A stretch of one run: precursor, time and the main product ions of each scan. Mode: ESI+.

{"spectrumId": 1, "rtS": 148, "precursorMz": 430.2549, "masses": [103.0402,133.0936,174.1108,218.1395,228.1227,229.1832,234.1373,235.1122,249.1271,273.0343,306.1936,343.1882,350.2137,367.0951,385.2045,386.2131,412.2558,413.2570], "heights": [346,248,250,855,529,186,194,504,191,279,485,230,274,214,999,186,823,235]}

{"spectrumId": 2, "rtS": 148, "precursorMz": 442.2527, "masses": [160.0936,204.1233,248.1438,264.1855,268.0938,292.1711,298.0682,337.2891,365.1852,366.1302,398.2392,399.2458,405.2282,408.2199,414.2700,424.2497,425.0283,426.2269], "heights": [195,999,276,274,206,491,193,226,162,274,578,340,229,254,215,371,181,181]}

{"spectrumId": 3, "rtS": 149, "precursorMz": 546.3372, "masses": [213.0368,264.1767,265.1869,279.1627,308.2079,309.1674,309.2085,337.2227,340.0287,526.4911,531.3062], "heights": [674,483,999,408,458,707,591,399,616,200,358]}

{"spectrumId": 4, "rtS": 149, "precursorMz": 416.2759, "masses": [89.0652,177.1130,220.8714,228.1143,248.1469,251.1078,283.1740,327.2003,354.1845,371.0884,371.2273,372.2325,372.3166,373.2981,398.2405,399.1786,399.2399,400.1855], "heights": [47,121,38,37,34,38,74,103,41,39,999,203,60,34,755,40,214,61]}

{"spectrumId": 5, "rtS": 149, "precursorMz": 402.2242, "masses": [87.0463,103.0381,131.0744,133.0862,134.0934,147.0724,175.0957,177.1067,207.1219,219.1242,228.1179,297.1504,348.9445,367.1974,371.2344,385.2047,386.2088,400.2426], "heights": [29,201,60,99,41,51,57,56,31,43,77,43,32,55,30,999,174,29]}

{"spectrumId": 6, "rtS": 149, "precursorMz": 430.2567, "masses": [88.0398,103.0429,131.0716,177.1124,180.0735,214.0722,221.0731,221.1363,226.1064,228.1247,235.1113,301.0760,340.7034,385.1520,385.2085,386.2114,412.2552,428.2536], "heights": [111,119,140,289,171,126,115,136,182,365,118,111,132,116,999,331,108,115]}

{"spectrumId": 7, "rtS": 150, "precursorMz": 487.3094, "masses": [116.0694,160.0975,169.0173,197.0794,204.1220,205.1287,220.1531,248.1476,249.1528,292.1766,293.1776,326.2191,336.2054,414.2740,424.2609,442.2662,443.2675,444.2749], "heights": [78,53,43,47,153,75,44,276,42,79,81,44,136,41,76,999,274,52]}

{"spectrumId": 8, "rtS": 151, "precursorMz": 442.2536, "masses": [131.9293,160.0945,176.1315,193.0720,204.1233,206.1392,248.1478,249.1537,292.1746,293.1724,326.9397,336.2005,337.2150,398.2420,399.2674,410.2566,414.2657,424.2542], "heights": [150,332,148,151,303,186,929,306,999,170,155,231,191,449,183,161,183,519]}

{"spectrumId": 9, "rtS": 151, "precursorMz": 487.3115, "masses": [111.0663,160.0929,176.1304,204.1211,205.1263,234.1322,248.1480,249.1507,292.1765,308.2090,380.2218,414.2655,424.2181,424.2536,442.2637,443.2675,444.2695,452.2516], "heights": [92,83,67,238,68,73,292,108,247,68,72,154,95,126,999,399,119,73]}

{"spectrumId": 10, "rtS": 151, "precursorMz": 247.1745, "masses": [106.0648,188.1062,188.1374,188.1790,189.1095,204.9524,228.1240], "heights": [67,999,10,16,199,52,40]}

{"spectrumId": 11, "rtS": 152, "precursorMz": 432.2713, "masses": [89.0589,133.0847,164.9298,177.1172,179.1220,221.1318,228.1201,234.0166,242.1483,309.1879,327.1999,367.2180,369.9340,371.2204,413.2849,415.2551,416.2587,430.2615], "heights": [33,198,26,95,26,28,207,45,34,49,38,28,24,26,28,999,140,65]}

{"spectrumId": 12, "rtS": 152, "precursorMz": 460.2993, "masses": [89.0619,133.0854,160.0932,204.1191,221.1378,228.1212,243.0011,292.1661,292.1880,302.9435,338.9170,396.2329,412.2639,415.2513,416.2549,442.2743,443.2669,444.2904], "heights": [206,352,153,230,220,169,139,167,165,162,178,278,158,999,155,471,438,160]}

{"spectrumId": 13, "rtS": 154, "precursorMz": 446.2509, "masses": [103.0415,105.0412,131.0662,133.0839,147.0693,163.0962,177.1230,191.0912,235.1194,251.1472,253.1388,323.1683,383.2374,404.9426,411.2204,429.2340,430.2252,431.2567], "heights": [137,96,90,134,106,141,89,101,65,85,59,75,66,72,74,999,71,133]}

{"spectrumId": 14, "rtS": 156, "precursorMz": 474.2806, "masses": [133.0865,154.1201,172.0974,174.1106,218.1424,248.9906,262.1617,267.1178,306.1922,324.0152,351.2340,429.2369,438.1300,438.2650,451.8665,456.2800,457.2950,472.2393], "heights": [273,147,201,352,393,151,722,186,387,149,248,856,258,265,153,999,155,149]}

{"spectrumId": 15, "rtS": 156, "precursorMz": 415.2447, "masses": [87.0441,109.0629,133.0864,177.1176,202.0907,221.1328,221.1936,228.1173,277.0820,292.8991,327.1945,327.2309,364.6743,371.2292,381.1473,381.2161,387.0433,399.2235], "heights": [237,226,999,684,268,145,165,181,185,168,145,147,192,357,139,190,143,136]}

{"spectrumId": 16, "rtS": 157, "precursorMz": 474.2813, "masses": [89.0610,158.1124,173.0885,177.1109,191.0907,218.1366,221.1355,279.1396,326.1438,341.1811,383.2328,387.2070,395.1383,429.2342,429.2860,430.2389,431.2596,456.2817], "heights": [215,152,191,150,185,230,189,202,130,115,156,120,159,999,132,135,147,362]}

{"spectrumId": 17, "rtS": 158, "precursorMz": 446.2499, "masses": [87.0417,103.0394,133.0886,175.0961,177.1044,177.1395,178.1460,191.0942,207.1217,235.1212,274.0850,287.1084,385.2081,411.2276,413.2372,429.2346,430.2353,431.2337], "heights": [32,136,103,39,47,32,35,42,51,38,37,35,45,55,38,999,157,114]}

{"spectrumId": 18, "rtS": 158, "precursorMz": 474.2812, "masses": [129.0546,147.0582,177.1144,191.0920,228.1204,229.1233,267.1629,268.1275,285.0518,305.1554,322.9960,351.1491,393.1715,397.2299,429.2390,456.2851,471.2580,472.3115], "heights": [221,182,239,342,191,294,176,324,176,215,281,266,203,263,999,469,248,194]}

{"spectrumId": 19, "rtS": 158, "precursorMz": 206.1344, "masses": [85.0681,102.0536,130.0884,152.9724,156.1416,159.1263,181.9758,188.1257], "heights": [443,353,523,306,382,561,400,999]}

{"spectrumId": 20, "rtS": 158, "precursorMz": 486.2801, "masses": [116.0807,133.0867,160.0986,176.1348,195.1284,204.1215,248.1568,262.1713,264.1780,279.0759,292.1735,308.2284,336.1989,337.2228,380.2333,442.2621,469.3080,470.3092], "heights": [260,320,256,347,253,256,385,297,283,294,999,327,351,354,479,294,267,267]}

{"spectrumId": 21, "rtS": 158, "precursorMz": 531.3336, "masses": [116.0735,160.0950,209.0507,230.1152,234.1359,248.1487,249.1509,292.1818,308.2081,366.2128,458.2978,462.2342,486.2853,487.2934,499.5060,514.2794,516.2396,516.2899], "heights": [226,186,237,248,330,604,268,432,212,234,229,203,999,677,206,265,192,390]}

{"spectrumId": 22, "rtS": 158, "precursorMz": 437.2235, "masses": [113.0548,115.9340,148.0807,248.0866,303.0427,309.1439,354.1101,396.0551,434.2002], "heights": [924,999,961,949,774,362,250,649,487]}

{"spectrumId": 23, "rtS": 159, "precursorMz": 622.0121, "masses": [93.0690,115.0548,139.0758,160.1240,171.1216,218.0155,229.0902,250.9858,266.8509,316.9362,325.9911,331.9694,369.9792,374.0262,393.9715,415.9800,455.9891,540.0098], "heights": [613,693,533,586,659,666,773,533,533,546,586,719,666,653,999,566,879,786]}

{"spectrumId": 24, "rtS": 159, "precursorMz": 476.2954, "masses": [89.0593,115.0351,133.0875,177.1135,222.1416,309.1855,348.9179,353.2271,360.0714,389.9650,426.1864,429.2285,432.1894,456.2808,458.3044,459.2816,460.2830,474.2895], "heights": [63,48,223,218,47,55,36,35,45,51,47,37,43,36,47,999,190,54]}

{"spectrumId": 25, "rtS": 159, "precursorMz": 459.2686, "masses": [87.0404,89.0584,133.0876,158.9046,159.0676,175.0921,177.1167,177.1421,192.0911,197.0735,221.1366,228.0944,265.1688,309.1845,371.2334,397.1997,443.1959,443.2274], "heights": [195,433,999,249,251,211,355,211,224,189,293,193,289,235,233,526,264,313]}

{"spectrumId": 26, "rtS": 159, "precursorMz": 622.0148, "masses": [131.0853,133.0974,149.0932,195.1223,226.1732,228.1207,228.9072,250.9149,269.9290,270.0018,354.9404,373.9628,407.9079,475.9983,540.0126,558.0206,578.5463,581.0463], "heights": [388,311,319,287,348,667,295,372,364,546,477,368,388,392,999,303,323,340]}

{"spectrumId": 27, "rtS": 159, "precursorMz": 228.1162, "masses": [147.0826,186.9577,228.1197], "heights": [138,101,999]}

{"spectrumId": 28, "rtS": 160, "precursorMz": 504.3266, "masses": [133.0877,177.1095,178.1106,218.1387,220.9379,221.1350,226.1636,262.1661,262.1879,267.9160,279.0081,302.1772,307.1948,369.1541,416.2513,459.2790,460.2859,486.2891], "heights": [128,185,113,85,84,206,103,72,99,110,76,93,194,73,87,999,128,136]}

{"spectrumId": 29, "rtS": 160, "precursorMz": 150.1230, "masses": [91.0559,133.0057,133.0627], "heights": [821,623,999]}

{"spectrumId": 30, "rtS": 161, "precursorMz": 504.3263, "masses": [89.0633,91.0654,119.0489,133.0841,176.1327,177.1115,221.1428,265.1628,306.1895,353.2208,371.2192,419.4767,459.2823,460.2829,461.2737,486.2818,486.3096,487.2942], "heights": [100,64,76,273,72,80,120,70,73,69,69,82,999,107,62,66,127,67]}

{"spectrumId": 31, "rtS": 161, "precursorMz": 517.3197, "masses": [163.0996,177.1096,188.1014,218.1423,262.1620,263.1671,306.1925,350.2162,350.9980,352.2347,355.0341,394.2397,395.2452,425.5134,439.2849,473.2711,500.3081,501.3068], "heights": [97,110,88,203,434,154,437,634,86,126,83,159,136,85,96,142,999,93]}

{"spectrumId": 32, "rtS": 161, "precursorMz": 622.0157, "masses": [186.9637,226.9068,227.9332,228.9113,269.9325,289.9494,290.9310,322.7877,334.9530,388.1827,394.9736,415.9760,499.1722,539.9994,552.3148,553.2778,568.8320,620.3359], "heights": [433,427,487,433,716,445,505,439,475,493,475,512,469,445,999,433,728,524]}

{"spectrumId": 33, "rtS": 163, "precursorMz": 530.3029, "masses": [204.1234,205.1228,248.1455,292.1726,292.2005,293.1764,297.2402,308.2019,336.2014,337.2037,380.2261,417.1685,424.2501,486.2935,502.3218,512.3167,514.2802,520.8807], "heights": [265,172,288,902,247,245,193,164,892,141,999,159,420,530,276,153,159,138]}

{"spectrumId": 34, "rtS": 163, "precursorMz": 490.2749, "masses": [103.0382,104.0417,133.0865,142.9470,147.0664,177.1127,254.1666,265.1741,293.1605,354.2414,377.2443,384.0505,451.2658,455.2472,473.2594,474.2056,474.2644,477.5061], "heights": [395,63,190,65,82,61,58,60,100,74,56,56,63,95,999,67,269,86]}

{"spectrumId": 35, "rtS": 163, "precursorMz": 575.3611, "masses": [160.0972,204.1107,204.2135,244.8973,248.1447,249.1521,292.1768,293.1794,336.1973,380.2269,381.2380,385.1116,424.2568,502.3263,518.5385,530.3171,531.3204,560.3262], "heights": [68,50,45,58,115,68,219,147,403,120,47,50,106,107,59,999,381,166]}

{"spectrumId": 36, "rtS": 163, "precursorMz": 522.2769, "masses": [133.0788,191.0945,213.0927,261.1325,265.1875,277.1045,330.8607,343.0544,352.0675,392.1866,407.0027,428.2664,431.2423,474.2642,502.1852,519.3231,520.3314,522.2784], "heights": [206,160,226,224,178,242,190,167,197,201,165,178,171,199,158,750,258,999]}

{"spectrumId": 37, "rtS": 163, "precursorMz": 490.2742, "masses": [103.0390,104.0406,119.0701,121.0918,133.0852,147.0625,177.1115,191.0917,191.1251,235.1318,251.1622,279.1464,385.2151,427.2565,455.2553,473.2592,474.2698,475.2567], "heights": [132,31,52,36,75,100,42,116,28,44,36,38,42,36,105,999,172,50]}

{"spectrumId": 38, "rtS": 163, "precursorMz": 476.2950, "masses": [89.0597,103.0392,133.0851,177.1055,235.1143,239.1458,313.1742,355.2187,371.2225,373.2479,441.2667,455.2997,459.2803,459.3239,460.2856,473.2540,474.2576,474.4090], "heights": [103,123,122,99,57,55,70,64,57,53,57,65,999,120,122,155,141,64]}

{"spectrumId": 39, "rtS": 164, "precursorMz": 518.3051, "masses": [103.0395,133.0858,175.0954,185.1650,191.0890,214.8385,228.1227,237.1043,259.0915,295.1703,385.2191,403.1626,427.2543,439.9803,464.1894,473.2611,500.2610,500.2995], "heights": [366,843,778,259,213,229,313,187,252,332,225,213,179,194,339,999,259,587]}

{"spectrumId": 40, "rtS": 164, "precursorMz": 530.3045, "masses": [169.1025,201.1229,221.1020,228.1186,230.0805,246.0823,249.1583,264.1797,275.2569,292.1738,293.1760,336.2051,381.2490,432.0941,475.2636,486.2975,487.2989,508.0942], "heights": [268,281,228,225,407,232,294,288,228,999,261,715,265,430,241,245,261,278]}

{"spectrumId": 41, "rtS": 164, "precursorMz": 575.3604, "masses": [133.0787,206.1339,248.1566,250.9113,264.9982,274.9356,291.1404,322.1859,368.0695,421.8793,466.2639,503.3034,530.2850,530.3210,531.3107,532.3176,559.3167,560.3295], "heights": [266,223,242,152,164,218,176,183,133,164,152,204,337,999,209,150,221,249]}

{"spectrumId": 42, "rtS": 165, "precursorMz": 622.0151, "masses": [228.1281,230.9738,254.1634,257.0106,267.9485,269.9876,286.9415,289.9417,290.9375,307.1891,312.9943,331.9579,335.1793,373.9893,393.9683,409.2200,435.1001,558.0038], "heights": [624,671,379,333,333,342,352,449,402,393,463,999,402,426,426,463,365,634]}

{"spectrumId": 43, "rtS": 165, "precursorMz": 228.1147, "masses": [88.1119], "heights": [999]}

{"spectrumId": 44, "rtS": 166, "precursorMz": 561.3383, "masses": [130.0820,150.9703,174.1096,218.1431,221.1382,242.0995,262.1610,306.1924,350.2273,394.2549,438.0251,438.2728,482.2943,526.3306,544.3334,545.3304,546.3519,559.3054], "heights": [111,108,503,165,106,89,286,362,127,99,86,244,149,190,999,352,199,93]}

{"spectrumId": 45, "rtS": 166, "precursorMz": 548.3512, "masses": [89.0616,133.0842,134.0894,174.1180,175.0955,177.1136,178.1197,221.1361,308.2230,350.2199,351.2164,415.2532,418.9722,503.3053,504.3033,526.9808,530.3111,545.3420], "heights": [141,260,69,80,100,82,125,217,88,128,142,109,80,999,159,71,396,128]}

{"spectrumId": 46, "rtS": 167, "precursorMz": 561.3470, "masses": [165.0576,174.1190,218.1401,261.1741,262.1654,263.1703,306.1912,350.2146,351.2206,394.2455,438.2704,439.2975,482.2990,502.3249,526.3099,544.3329,545.3337,546.3378], "heights": [75,133,265,84,771,90,342,663,80,482,215,82,99,120,72,999,344,173]}

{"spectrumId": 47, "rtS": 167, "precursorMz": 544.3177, "masses": [99.0830,133.0849,134.0333,220.9046,228.1271,262.1657,265.1668,306.1948,338.0139,350.2158,394.2390,438.2709,439.2778,483.2494,503.3158,530.3120,541.2584,541.9030], "heights": [167,246,139,138,164,559,221,617,161,999,492,205,321,167,233,231,323,143]}

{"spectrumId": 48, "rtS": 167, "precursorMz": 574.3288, "masses": [204.1238,212.1074,248.1494,264.1809,292.1759,293.1805,336.2001,337.2023,364.2030,380.2302,381.2307,424.2604,468.3026,503.3188,530.3155,546.3467,547.3470,558.2823], "heights": [999,178,341,341,675,267,847,274,197,436,552,371,315,206,596,311,248,216]}

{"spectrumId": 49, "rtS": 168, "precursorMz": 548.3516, "masses": [89.0574,131.0902,133.0869,177.1083,184.9512,221.1060,303.0354,353.2134,391.9435,442.2595,479.9759,502.3208,503.3045,504.3105,519.5106,530.3143,530.3709,531.3165], "heights": [119,84,255,84,77,63,74,59,70,61,63,165,999,372,76,536,65,200]}

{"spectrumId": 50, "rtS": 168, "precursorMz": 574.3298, "masses": [116.0737,130.0645,174.1077,248.1488,292.1740,293.1768,306.1933,336.1984,338.2170,346.7664,380.2288,422.2140,424.2556,436.1740,468.2864,530.3053,546.3515,549.2687], "heights": [135,146,170,283,999,205,154,779,205,164,706,137,319,129,239,187,153,138]}

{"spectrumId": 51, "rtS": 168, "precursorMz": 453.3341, "masses": [175.0174,217.0826,217.1230,226.1831,228.1175,250.7799,298.0680,305.1042,322.2455,323.2234,323.2513,339.2721,402.7227,435.3309,436.3293,441.5288,451.1607,451.2533], "heights": [448,387,336,70,570,280,350,252,565,243,299,481,294,999,135,149,252,654]}

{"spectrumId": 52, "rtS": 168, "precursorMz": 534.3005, "masses": [103.0357,133.0833,133.1031,177.1124,191.0896,207.1304,221.1406,228.1359,235.1211,279.1733,317.1870,367.2055,495.4883,499.2694,515.3316,517.2863,518.2922,532.3185], "heights": [124,399,106,142,129,99,193,91,110,100,77,176,121,79,93,999,183,96]}

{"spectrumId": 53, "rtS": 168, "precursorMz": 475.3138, "masses": [131.0660,219.1230,224.9071,228.1207,258.1666,347.0817,377.0128,408.2157,408.2910,409.3296,413.8798,430.2134,431.2317,436.1747,437.1211,448.1408,473.1486], "heights": [500,391,195,724,854,442,449,145,232,116,463,999,514,478,398,587,492]}

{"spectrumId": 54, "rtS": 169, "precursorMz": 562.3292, "masses": [89.0574,205.1207,219.1211,282.1058,294.0317,294.1676,307.0773,367.2078,388.9507,407.0309,416.2491,441.1721,517.2816,518.2861,519.3424,544.3134,544.3464,560.5163], "heights": [726,344,241,304,272,245,257,265,217,229,316,265,999,320,233,245,261,426]}

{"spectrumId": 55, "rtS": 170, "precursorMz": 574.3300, "masses": [121.0662,187.1170,204.1237,235.0821,266.0665,293.2430,337.2019,338.2009,380.2302,411.1466,424.2386,439.9674,468.2777,470.2138,511.8812,528.2990,536.1174,541.1102], "heights": [350,406,999,362,599,412,337,412,331,531,449,343,343,462,331,481,412,343]}

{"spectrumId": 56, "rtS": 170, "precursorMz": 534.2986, "masses": [89.0592,121.1452,131.0787,133.0729,208.1255,219.1313,238.9788,304.8859,323.1345,323.1638,340.2651,341.1786,517.2828,517.4375,518.2980,531.2590,532.2654,532.3467], "heights": [77,95,107,75,91,98,71,72,72,98,106,83,999,70,417,91,90,122]}

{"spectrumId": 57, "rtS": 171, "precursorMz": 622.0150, "masses": [158.0264,178.1393,245.1572,248.9798,250.1691,263.9545,269.9428,300.1527,309.9521,310.9426,327.9596,331.9492,362.0739,406.9909,433.2770,475.9817,540.0060,604.3510], "heights": [402,514,397,572,383,597,693,548,524,427,485,485,475,441,485,999,873,461]}

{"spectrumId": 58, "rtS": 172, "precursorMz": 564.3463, "masses": [89.0603,133.0858,134.0914,159.0969,177.1118,221.1387,265.1611,283.1706,309.1934,327.2019,353.2169,415.2635,459.2974,503.3060,547.3311,548.3350,549.3382,550.3370], "heights": [46,216,19,13,146,72,35,15,33,20,33,17,21,27,999,179,69,25]}

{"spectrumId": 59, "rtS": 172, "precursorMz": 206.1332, "masses": [96.0495,102.0543,132.0672,170.1194,188.0736,188.1066,188.1265], "heights": [454,539,700,467,480,642,999]}

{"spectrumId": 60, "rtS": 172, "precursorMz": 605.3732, "masses": [89.0678,262.1620,288.0128,298.9974,306.1892,350.2198,351.2220,352.2131,394.2406,438.2551,482.3045,486.1265,547.3480,587.3262,588.3029,588.3555,589.3674,602.3291], "heights": [230,552,200,169,790,209,277,195,773,275,341,214,195,181,202,999,694,179]}

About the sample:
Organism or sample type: Homo sapiens
Mass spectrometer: maXis
Preparation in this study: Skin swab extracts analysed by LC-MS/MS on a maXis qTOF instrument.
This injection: material: skin swab extract
Study: skin swabs
Accession: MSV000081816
